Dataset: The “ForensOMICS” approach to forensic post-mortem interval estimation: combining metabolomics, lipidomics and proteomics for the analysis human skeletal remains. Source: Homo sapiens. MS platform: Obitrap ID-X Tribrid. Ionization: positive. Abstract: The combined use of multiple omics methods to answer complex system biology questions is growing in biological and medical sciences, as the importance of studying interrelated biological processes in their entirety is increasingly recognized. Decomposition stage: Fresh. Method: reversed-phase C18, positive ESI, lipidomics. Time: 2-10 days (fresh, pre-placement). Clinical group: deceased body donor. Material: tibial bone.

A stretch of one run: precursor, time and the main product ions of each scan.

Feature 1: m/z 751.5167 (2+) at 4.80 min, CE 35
strong (>30%): 751.519
medium (5-30%): 691.451
weak (<5%): 173.456 173.466 194.950 231.672 245.137 318.758 356.385 373.788 406.446 609.782 959.152 1048.308

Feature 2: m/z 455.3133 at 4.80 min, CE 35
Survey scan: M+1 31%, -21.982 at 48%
strong (>30%): 455.313
medium (5-30%): 300.770
weak (<5%): 110.121 193.949

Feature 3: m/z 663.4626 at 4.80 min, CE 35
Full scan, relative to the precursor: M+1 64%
strong (>30%): 663.467
medium (5-30%): 495.268 551.330 607.392
weak (<5%): 96.064 147.861 256.178 327.079 383.142 395.446 413.734 438.445 439.204 565.132

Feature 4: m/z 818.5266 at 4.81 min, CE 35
strong (>30%): 818.523
weak (<5%): 89.059 90.949 94.932 109.052 113.003 133.086 162.854 216.973 229.288 462.523 486.883

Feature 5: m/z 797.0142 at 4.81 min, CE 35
strong (>30%): 797.015
weak (<5%): 101.931 105.115 107.094 127.885 145.998 179.037 187.028 227.201 281.304 313.056 405.205 645.124 668.566

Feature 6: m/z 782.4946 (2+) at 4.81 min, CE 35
strong (>30%): 782.498
medium (5-30%): 147.353 173.456 173.465 1526.008 1527.008 1542.003
weak (<5%): 147.344 147.363 147.373 542.583 678.155 1216.033 1543.006

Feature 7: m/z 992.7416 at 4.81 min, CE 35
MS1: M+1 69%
strong (>30%): 112.998 173.132 200.971 262.818 302.848 335.384 544.263 605.928 702.854

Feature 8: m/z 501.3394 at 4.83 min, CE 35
strong (>30%): 501.339
weak (<5%): 102.027 106.971 107.898 319.136

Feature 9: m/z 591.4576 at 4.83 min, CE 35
strong (>30%): 157.135 179.056 203.956 239.858 262.275 347.820 543.551 591.456

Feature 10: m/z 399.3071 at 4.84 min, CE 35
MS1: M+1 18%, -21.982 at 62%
strong (>30%): 399.307
weak (<5%): 68.056 73.043 242.028 243.093 318.845 330.164

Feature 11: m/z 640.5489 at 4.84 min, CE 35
strong (>30%): 83.912 85.101 89.059 121.094 133.085 177.112 308.863 313.274 448.867 455.186 581.393 623.510

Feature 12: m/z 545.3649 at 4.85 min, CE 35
strong (>30%): 545.364
weak (<5%): 278.832 283.062 286.287 385.456 426.936

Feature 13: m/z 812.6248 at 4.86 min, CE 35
strong (>30%): 101.944 138.816 165.971 178.968 184.073 770.314

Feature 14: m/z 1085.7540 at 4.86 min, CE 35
strong (>30%): 1085.750
medium (5-30%): 233.816 292.774 337.054 357.960 517.352 538.531
weak (<5%): 107.056 119.008 119.041 123.927 144.042

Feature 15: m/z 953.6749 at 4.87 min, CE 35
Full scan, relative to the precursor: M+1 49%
strong (>30%): 953.673
medium (5-30%): 133.086
weak (<5%): 96.967 110.878 112.902 113.943 121.109 318.678 399.764

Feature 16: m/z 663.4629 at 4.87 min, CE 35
strong (>30%): 663.467
medium (5-30%): 439.205 495.267 551.330 607.391
weak (<5%): 86.050 88.869 150.809 202.229 327.079 332.925 383.142 430.084 447.385

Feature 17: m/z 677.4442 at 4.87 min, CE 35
strong (>30%): 677.443
medium (5-30%): 90.932 111.061 149.065 153.132 368.438 392.674 577.350 597.826 614.482

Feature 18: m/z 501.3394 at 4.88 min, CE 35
strong (>30%): 501.338
medium (5-30%): 70.946 78.939 199.898 216.210 439.192

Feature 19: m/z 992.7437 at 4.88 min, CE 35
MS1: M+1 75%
strong (>30%): 103.022 108.914 121.129 136.039 290.733 372.691 545.745 896.350 990.590

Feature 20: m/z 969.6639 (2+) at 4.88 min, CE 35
strong (>30%): 173.458 969.659
medium (5-30%): 155.572 158.687 159.428 163.214 173.468 231.021 244.809 308.933 630.856 957.153 965.950

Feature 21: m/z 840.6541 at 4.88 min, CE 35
strong (>30%): 133.036 153.064 161.020 172.957 227.200 322.087 429.857 489.317 527.934 573.620 602.738

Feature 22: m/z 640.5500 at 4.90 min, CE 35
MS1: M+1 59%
strong (>30%): 81.007 89.060 133.086 177.111 211.086 411.114 542.762

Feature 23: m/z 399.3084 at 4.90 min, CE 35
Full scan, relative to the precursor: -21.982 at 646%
strong (>30%): 399.308
medium (5-30%): 141.890 223.911 272.023
weak (<5%): 111.928 115.992 143.865

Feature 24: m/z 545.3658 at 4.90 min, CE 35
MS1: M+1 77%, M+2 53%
strong (>30%): 545.365
medium (5-30%): 91.956 254.913 285.271 316.198 393.312 483.803

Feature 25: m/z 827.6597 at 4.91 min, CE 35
strong (>30%): 158.907 184.073 205.825 213.820 321.067 420.959 570.652
medium (5-30%): 110.129 128.159 147.107

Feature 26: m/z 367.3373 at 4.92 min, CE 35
strong (>30%): 173.463
medium (5-30%): 69.324 75.281 83.675 84.756 88.495 88.845 90.312 105.162 129.521 173.454 210.773 277.674 279.852

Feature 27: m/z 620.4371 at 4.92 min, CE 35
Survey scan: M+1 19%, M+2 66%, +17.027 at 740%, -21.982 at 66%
strong (>30%): 89.059 133.086 603.408 620.441
medium (5-30%): 83.093 227.200 233.190 277.215 297.111 315.180

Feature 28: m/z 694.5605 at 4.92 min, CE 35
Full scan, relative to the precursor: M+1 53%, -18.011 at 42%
strong (>30%): 89.059 107.968 120.103 152.859 203.235 241.798 334.746 533.421 564.074 631.489

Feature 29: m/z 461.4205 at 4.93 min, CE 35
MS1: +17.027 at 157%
strong (>30%): 70.990 71.085 85.101 133.086 208.967 387.273 415.139

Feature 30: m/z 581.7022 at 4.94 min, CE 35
strong (>30%): 87.044 89.059 101.031 126.125 140.058 233.027 268.185 290.235

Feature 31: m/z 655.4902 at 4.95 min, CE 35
strong (>30%): 655.489
medium (5-30%): 93.048 142.086 160.055 210.857 265.883 308.153 344.199 419.906 446.656

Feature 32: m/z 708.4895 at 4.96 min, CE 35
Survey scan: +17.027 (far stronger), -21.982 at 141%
strong (>30%): 227.202 383.143 495.269 551.331 607.395 663.457 708.497
medium (5-30%): 83.880 89.060 133.086 177.112 277.219 439.206 563.589

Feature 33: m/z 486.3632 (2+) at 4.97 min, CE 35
strong (>30%): 173.460 486.363
medium (5-30%): 173.454 173.468 197.063 282.903 288.923 290.957 330.615 350.892 439.541 468.354 851.321 904.309

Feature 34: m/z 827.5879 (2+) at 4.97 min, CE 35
strong (>30%): 173.457 173.467 184.073
medium (5-30%): 174.868 194.459 224.069 427.319 432.508 493.338 495.405 832.171 872.795 1030.160 1546.202

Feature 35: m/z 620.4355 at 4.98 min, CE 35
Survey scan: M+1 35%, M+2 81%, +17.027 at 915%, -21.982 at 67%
strong (>30%): 620.440
medium (5-30%): 77.891 89.059 133.086 142.827 177.112 184.934 208.124 227.200 277.216 324.366 386.140 465.242 603.411

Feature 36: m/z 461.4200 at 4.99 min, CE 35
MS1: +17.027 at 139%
strong (>30%): 68.065 71.085 89.059 133.085 266.129 358.727 446.492

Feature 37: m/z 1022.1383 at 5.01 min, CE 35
strong (>30%): 103.989 116.098 144.152 184.133 196.123 202.098 209.174 278.702 460.806 853.108 1002.663

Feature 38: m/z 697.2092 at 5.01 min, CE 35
strong (>30%): 87.042 89.059 119.099 133.086 182.015 267.937 328.986 412.073 413.460 602.696

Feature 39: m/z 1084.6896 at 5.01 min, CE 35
strong (>30%): 120.142 120.978 135.137 223.207 272.838 295.041 456.488 466.553 565.293 573.998 734.447 769.854 818.899 1077.527

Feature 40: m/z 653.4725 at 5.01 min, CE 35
strong (>30%): 653.473
medium (5-30%): 80.889 89.059 195.015 449.226

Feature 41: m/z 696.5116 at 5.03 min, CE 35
strong (>30%): 89.059 133.085 142.056 292.197 368.890 372.940 377.708 386.735 405.218 419.698 457.377 667.340

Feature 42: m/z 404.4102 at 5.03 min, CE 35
strong (>30%): 70.089 125.105 164.921 194.884 224.972 327.672 350.022

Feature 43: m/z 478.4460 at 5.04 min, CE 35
strong (>30%): 71.085 85.101 89.059 90.894 106.978 117.090 149.023 204.253 278.149 317.024
medium (5-30%): 100.049

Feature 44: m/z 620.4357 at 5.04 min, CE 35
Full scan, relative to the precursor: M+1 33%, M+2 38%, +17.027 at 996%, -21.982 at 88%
strong (>30%): 89.059 133.086 233.190 277.215 603.409 620.440
medium (5-30%): 79.962 177.112 224.987 227.199 245.753 294.361 321.239 556.935

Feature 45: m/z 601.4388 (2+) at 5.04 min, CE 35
strong (>30%): 133.086 147.356 147.367 173.457 173.467 177.112
medium (5-30%): 134.089 147.347 147.377 394.887 417.260 473.794 549.998 657.511

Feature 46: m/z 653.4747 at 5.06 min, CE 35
strong (>30%): 173.464 653.474
medium (5-30%): 95.317 114.211 152.887 173.455 184.538 189.324 223.227 303.528

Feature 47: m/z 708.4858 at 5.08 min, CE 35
strong (>30%): 133.086 227.201 439.206 495.269 551.331 607.396 663.458
medium (5-30%): 89.060 104.014 112.960 277.216 383.142 481.690 691.462

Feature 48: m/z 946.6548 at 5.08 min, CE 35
strong (>30%): 104.981 110.847 128.847 133.086 175.051 178.001 198.045 440.421

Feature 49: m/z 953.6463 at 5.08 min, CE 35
strong (>30%): 97.037 105.013 107.946 112.108 118.983 133.085 157.880 170.073 184.109 192.978 447.248 509.387 536.387 689.913

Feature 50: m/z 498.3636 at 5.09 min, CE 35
strong (>30%): 85.028 89.060 133.086 164.045 186.201 191.938 283.173 413.027

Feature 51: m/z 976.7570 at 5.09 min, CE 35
strong (>30%): 104.961 119.132 166.216 181.931 315.812 365.653 367.177 522.083 637.456 917.117

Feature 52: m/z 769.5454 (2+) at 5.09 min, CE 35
strong (>30%): 133.085 173.459 177.112
medium (5-30%): 221.138 251.665 273.677 297.385 309.190 341.341 477.242 769.543 1260.590 1361.776 1492.330

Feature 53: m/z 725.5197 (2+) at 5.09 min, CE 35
strong (>30%): 133.086 173.458 177.112
medium (5-30%): 131.070 173.467 221.138 281.774 296.391 457.611 664.118 679.409 717.512 735.840 1049.913

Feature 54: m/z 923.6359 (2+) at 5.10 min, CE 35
strong (>30%): 173.456 173.466
medium (5-30%): 156.243 170.317 170.961 177.112 183.013 248.122 303.310 334.322 756.277 891.011 1064.543 1382.733

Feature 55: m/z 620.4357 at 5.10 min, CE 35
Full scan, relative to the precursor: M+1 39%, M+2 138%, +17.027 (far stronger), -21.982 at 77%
strong (>30%): 89.059 133.085 233.189 277.216 603.411 620.440
medium (5-30%): 121.065 227.200 387.213 413.803 417.186 491.284 512.890 520.080

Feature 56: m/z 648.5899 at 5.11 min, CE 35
strong (>30%): 613.481 630.580 648.585
medium (5-30%): 101.934 102.936 239.864 530.391 595.121

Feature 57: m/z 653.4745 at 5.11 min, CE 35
strong (>30%): 653.475
medium (5-30%): 127.929 133.085 204.954 262.252 284.013 583.829 603.245

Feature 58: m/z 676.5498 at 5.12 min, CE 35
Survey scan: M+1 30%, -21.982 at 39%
strong (>30%): 184.073 613.481
medium (5-30%): 95.885 240.193 277.216 287.718 337.273 383.692 408.148 458.261 461.178 521.991 523.002 554.923

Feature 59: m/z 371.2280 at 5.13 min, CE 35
strong (>30%): 63.911 70.084 71.085 90.976 97.956 129.054 147.064 270.050 317.935 363.782

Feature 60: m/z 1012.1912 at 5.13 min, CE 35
strong (>30%): 111.151 122.075 138.013 166.855 201.859 369.930 474.675 583.815 646.200 916.367

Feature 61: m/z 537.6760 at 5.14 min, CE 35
strong (>30%): 71.085 85.101 89.059 111.009 133.086 179.087 301.312 376.064 520.462
medium (5-30%): 118.153 149.825

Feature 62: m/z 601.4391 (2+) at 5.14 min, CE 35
strong (>30%): 133.086 173.463
medium (5-30%): 173.454 177.112 196.724 258.930 375.114 388.761 407.090 417.259 534.628 586.041 701.085 828.158

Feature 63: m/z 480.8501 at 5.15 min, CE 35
strong (>30%): 89.059 98.863 102.951 103.038 124.933 133.086 142.925 186.099 239.148 279.906 282.905 373.906

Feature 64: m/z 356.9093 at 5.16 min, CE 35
strong (>30%): 90.976 220.934 278.886 328.863
medium (5-30%): 100.079 125.042 143.163 190.156 227.127 232.881 273.915 299.001 310.853 328.270

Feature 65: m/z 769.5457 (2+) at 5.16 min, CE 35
strong (>30%): 133.085 173.454 173.464 177.112
medium (5-30%): 134.089 175.096 221.138 283.173 309.191 761.534 769.545 929.076 1124.833 1257.904

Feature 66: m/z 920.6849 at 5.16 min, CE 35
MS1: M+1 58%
strong (>30%): 95.019 113.852 134.094 144.117 228.864 378.765 401.422 541.608 904.662

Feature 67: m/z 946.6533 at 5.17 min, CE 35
strong (>30%): 107.050 116.025 133.086 141.944 154.967 213.820 290.314 484.165 590.086 608.667 661.444

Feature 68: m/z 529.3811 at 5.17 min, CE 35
strong (>30%): 86.893 89.059 133.086 385.142 392.881 458.412 472.369
medium (5-30%): 105.070 241.025 277.081 329.902

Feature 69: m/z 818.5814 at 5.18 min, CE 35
strong (>30%): 88.882 89.059 125.119 131.062 133.086 164.867 183.004 284.266 325.852 351.322 405.028 419.400 590.065 605.345

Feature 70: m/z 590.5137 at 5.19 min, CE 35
strong (>30%): 112.014 133.086 176.845 286.082 297.769 361.883 368.344 498.457 504.099

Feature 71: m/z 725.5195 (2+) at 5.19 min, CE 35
strong (>30%): 133.085 173.461 177.112
medium (5-30%): 134.088 175.096 178.115 221.138 229.651 295.362 634.681 717.507 718.006 820.635 1214.871

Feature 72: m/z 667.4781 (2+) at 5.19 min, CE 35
strong (>30%): 173.460
medium (5-30%): 133.085 134.089 173.538 177.112 178.115 313.311 378.044 384.800 399.679 706.035 725.023 978.304 1114.973

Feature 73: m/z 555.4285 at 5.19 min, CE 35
strong (>30%): 89.059 127.086 133.086 525.268

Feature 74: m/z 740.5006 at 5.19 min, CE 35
strong (>30%): 363.918 479.236 535.295 647.423 695.444
medium (5-30%): 101.879 113.138 178.819 195.846

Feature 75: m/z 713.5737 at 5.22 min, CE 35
strong (>30%): 89.060 95.872 102.010 133.086 147.913 258.919 322.294 383.334 416.729 497.262 529.278

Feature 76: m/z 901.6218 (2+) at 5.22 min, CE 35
strong (>30%): 173.458
medium (5-30%): 209.341 430.545 491.935 595.347 625.519 629.944 679.289 1042.911 1169.865 1474.852 1646.651 1737.264 1786.776

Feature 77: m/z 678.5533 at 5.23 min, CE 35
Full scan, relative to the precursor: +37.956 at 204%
strong (>30%): 184.073 185.076 186.077
medium (5-30%): 86.096 543.031 575.298 678.550
weak (<5%): 107.070 128.907 165.845 312.000 352.154

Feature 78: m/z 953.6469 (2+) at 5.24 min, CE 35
strong (>30%): 173.460
medium (5-30%): 178.202 212.493 231.808 242.056 243.988 301.475 376.182 530.628 536.476

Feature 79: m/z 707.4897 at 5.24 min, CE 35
strong (>30%): 133.087 383.142 439.207 495.270 551.332 607.396 663.458
medium (5-30%): 87.894 89.060 227.201 277.217 327.079 653.923 691.468

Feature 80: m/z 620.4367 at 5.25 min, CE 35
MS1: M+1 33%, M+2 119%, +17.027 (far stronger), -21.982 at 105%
strong (>30%): 89.059 133.086 277.216 603.409 620.440
medium (5-30%): 77.082 121.065 227.201 233.190 239.147 298.845 346.246 491.283 547.562

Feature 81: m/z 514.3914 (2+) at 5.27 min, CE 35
strong (>30%): 133.086 173.461
medium (5-30%): 152.527 155.099 174.967 176.836 177.112 196.187 221.139 329.207 465.602 590.373 630.411 878.849

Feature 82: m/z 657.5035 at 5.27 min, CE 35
strong (>30%): 89.059 184.073 657.507
medium (5-30%): 106.907 133.085 137.835 224.243 308.038 370.141 521.334 522.570 624.808

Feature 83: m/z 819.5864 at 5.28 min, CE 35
strong (>30%): 89.059 144.075 150.004 156.080 184.073 185.859 219.249 237.234 261.834 339.401 529.160

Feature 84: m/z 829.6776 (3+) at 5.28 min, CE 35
strong (>30%): 184.073
medium (5-30%): 173.457 811.669 829.680
weak (<5%): 157.665 166.645 173.466 174.419 207.616 245.021 783.484 784.191 1826.160 1917.632

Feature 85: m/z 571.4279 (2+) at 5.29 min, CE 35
strong (>30%): 133.086 147.354 173.460 555.436
medium (5-30%): 147.344 147.364 147.374 177.112 219.224 371.228 372.229 373.232 573.363 742.718

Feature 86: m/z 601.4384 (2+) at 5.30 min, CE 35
strong (>30%): 133.085 173.458
medium (5-30%): 127.785 173.467 177.111 238.219 292.375 302.815 327.697 355.970 411.907 471.355 585.445 1140.997

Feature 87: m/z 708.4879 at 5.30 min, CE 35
strong (>30%): 133.086 383.142 439.207 495.269 551.332 607.394 663.458 708.496
medium (5-30%): 89.060 227.201 233.191 277.217 327.079 328.069

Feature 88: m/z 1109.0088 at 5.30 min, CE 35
strong (>30%): 124.049 167.020 168.019 187.777 190.024 245.730 257.800 277.886 356.685

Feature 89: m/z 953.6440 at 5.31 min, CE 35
strong (>30%): 116.147 119.069 125.027 127.113 135.875 180.981 482.241 556.963 774.910 843.499

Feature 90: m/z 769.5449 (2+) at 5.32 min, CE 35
strong (>30%): 133.086 173.457 173.467 177.112
medium (5-30%): 221.138 282.604 385.366 507.164 622.682 685.223 710.543 761.034 761.537 1140.324

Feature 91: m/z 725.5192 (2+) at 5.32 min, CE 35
strong (>30%): 133.086 173.456 173.465 177.112
medium (5-30%): 134.089 221.138 341.340 369.134 480.377 617.747 725.517 735.264 740.464 1124.826
